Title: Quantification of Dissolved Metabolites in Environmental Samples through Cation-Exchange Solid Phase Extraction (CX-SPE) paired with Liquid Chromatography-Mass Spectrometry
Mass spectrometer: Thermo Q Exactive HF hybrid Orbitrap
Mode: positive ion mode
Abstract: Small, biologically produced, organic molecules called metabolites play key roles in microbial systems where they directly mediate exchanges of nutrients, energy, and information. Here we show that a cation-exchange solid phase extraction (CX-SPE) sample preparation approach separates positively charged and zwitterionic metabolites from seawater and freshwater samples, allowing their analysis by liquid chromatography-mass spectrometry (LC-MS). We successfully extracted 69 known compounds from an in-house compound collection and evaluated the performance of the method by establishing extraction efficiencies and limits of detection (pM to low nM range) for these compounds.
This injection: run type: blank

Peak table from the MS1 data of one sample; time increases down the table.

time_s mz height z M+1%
613 137.071 1.9e4 - -
613 166.086 1.7e4 - -
613 250.941 1.6e4 - -
614 178.108 1.8e4 - -
614 233.915 1.6e4 - -
615 158.093 3.4e4 - -
615 130.098 2.4e4 - -
615 355.935 2.2e4 - -
615 456.156 1.7e4 - -
616 158.081 2.2e4 - -
616 302.306 2.1e4 - -
616 227.139 1.8e4 - -
616 380.174 1.7e4 - -
616 164.093 1.6e4 - -
616 135.067 1.5e4 - -
617 698.168 3.2e4 - -
617 532.721 2.3e4 - -
617 121.029 2.2e4 - -
617 429.699 2.1e4 - -
617 135.044 1.6e4 - -
618 487.080 1.1e5 1 22
618 466.123 3.3e4 2 39
618 333.950 2.7e4 - -
618 238.108 1.9e4 - -
618 545.038 1.9e4 - -
618 394.234 1.7e4 - -
618 186.022 1.5e4 - -
619 105.045 9.5e4 - -
619 106.053 5.3e4 - -
619 411.261 2.0e4 - -
619 98.985 1.8e4 - -
619 291.965 1.7e4 - -
619 118.117 1.5e4 - -
620 348.134 8.9e4 - -
620 465.098 3.9e4 - -
620 297.974 2.4e4 - -
620 571.666 1.8e4 - -
620 115.095 1.5e4 - -
621 276.995 2.2e4 - -
621 108.081 1.9e4 - -
